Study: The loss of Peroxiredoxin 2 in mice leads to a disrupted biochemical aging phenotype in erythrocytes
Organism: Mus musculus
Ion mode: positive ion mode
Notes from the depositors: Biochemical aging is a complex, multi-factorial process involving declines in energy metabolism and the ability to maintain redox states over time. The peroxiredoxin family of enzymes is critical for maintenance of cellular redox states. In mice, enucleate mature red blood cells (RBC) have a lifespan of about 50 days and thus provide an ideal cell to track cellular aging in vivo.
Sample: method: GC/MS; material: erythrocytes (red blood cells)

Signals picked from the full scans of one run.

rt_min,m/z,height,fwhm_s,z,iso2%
6.02,132.7,9.5e4,4,-,-
6.03,163.0,7.8e4,2,-,-
6.03,192.2,2.4e5,2,-,-
6.04,59.1,7.3e4,2,-,-
6.04,191.1,1.4e5,5,-,-
6.04,193.1,7.4e4,2,-,-
6.05,205.9,8.5e4,2,-,-
6.07,146.1,8.6e4,1,-,-
6.09,190.6,7.1e4,3,-,-
6.10,191.2,1.3e5,2,-,-
6.10,133.0,8.9e4,3,-,-
6.11,120.1,9.1e4,3,-,-
6.11,66.0,8.9e4,3,-,-
6.13,169.3,6.6e4,2,-,-
6.14,96.1,1.0e5,2,-,-
6.14,143.3,8.5e4,2,-,-
6.14,70.0,8.7e4,2,-,-
6.14,128.1,1.9e5,2,-,-
6.14,69.1,1.4e5,2,-,-
6.14,115.1,1.2e5,2,-,-
6.14,114.2,7.9e4,3,-,-
6.17,146.5,1.1e5,2,-,-
6.17,174.2,9.2e4,1,-,-
6.18,127.5,1.1e5,1,-,-
6.19,291.1,2.1e5,1,-,-
6.19,203.3,1.8e5,1,-,-
6.19,287.0,1.6e5,1,-,-
6.19,113.9,1.2e5,1,-,-
6.19,306.9,1.2e5,1,-,-
6.19,266.0,1.1e5,1,-,-
6.19,219.4,1.1e5,2,-,-
6.19,144.5,1.0e5,2,-,-
6.19,109.0,7.2e4,1,-,-
6.19,98.1,6.4e4,1,-,-
6.19,255.1,3.4e5,1,1,15
6.19,180.1,3.4e5,1,-,-
6.19,197.0,3.2e5,1,-,-
6.19,253.1,3.2e5,1,-,-
6.19,150.3,2.9e5,2,-,-
6.19,118.0,2.7e5,2,-,-
6.19,202.9,2.6e5,1,-,-
6.19,178.0,2.5e5,1,-,-
6.19,85.1,2.5e5,1,-,-
6.19,188.1,2.5e5,2,-,-
6.19,129.7,2.4e5,1,-,-
6.19,107.0,2.2e5,1,-,-
6.19,268.2,2.1e5,1,-,-
6.19,166.1,2.1e5,1,-,-
6.19,310.2,2.1e5,1,-,-
6.19,290.1,2.1e5,1,-,-
6.19,69.1,2.1e5,4,-,-
6.19,56.1,2.0e5,1,-,-
6.19,106.0,2.0e5,1,-,-
6.19,161.2,1.8e5,1,-,-
6.19,113.1,1.7e5,1,-,-
6.19,129.1,1.7e5,2,-,-
6.19,176.1,1.7e5,1,-,-
6.19,164.1,1.7e5,1,-,-
6.19,66.1,1.6e5,1,-,-
6.19,278.7,1.5e5,2,-,-
6.19,126.0,1.3e5,1,-,-
6.19,309.1,1.3e5,1,-,-
6.19,239.2,1.2e5,1,1,-
6.19,187.0,1.2e5,1,-,-
6.19,289.0,1.2e5,1,-,-
6.19,304.7,9.9e4,2,-,-
6.19,308.2,9.7e4,1,-,-
6.19,256.1,8.2e4,2,-,-
6.19,62.1,8.0e4,2,-,-
6.19,124.3,7.6e4,1,-,-
6.19,63.9,7.4e4,2,-,-
6.19,52.2,6.8e4,1,-,-
6.19,102.1,3.3e5,1,-,-
6.19,55.1,3.3e5,1,-,-
6.19,60.1,2.6e5,1,-,-
6.19,79.0,2.4e5,1,-,-
6.19,187.6,2.4e5,2,-,-
6.19,87.1,2.3e5,1,-,-
6.19,175.1,2.2e5,1,-,-
6.19,90.0,2.1e5,1,-,-
6.19,279.6,2.1e5,1,-,-
6.19,291.7,2.0e5,2,-,-
6.19,63.1,2.0e5,2,-,-
6.19,254.1,1.9e5,1,-,-
6.19,101.1,1.7e5,1,-,-
6.19,288.1,1.6e5,1,-,-
6.19,220.3,1.3e5,2,-,-
6.19,86.2,1.2e5,1,-,-
6.19,159.2,1.1e5,2,-,-
6.19,88.2,1.0e5,1,-,-
6.19,81.0,9.7e4,1,-,-
6.19,238.8,9.4e4,1,-,-
6.19,198.1,8.7e4,2,-,-
6.19,95.2,7.4e4,2,-,-
6.19,185.9,6.9e4,1,-,-
6.19,50.4,6.8e4,1,-,-
6.19,156.5,6.5e4,1,-,-
6.20,96.1,9.2e4,2,-,-
6.20,51.1,8.8e4,2,-,-
6.20,157.4,8.5e4,2,-,-
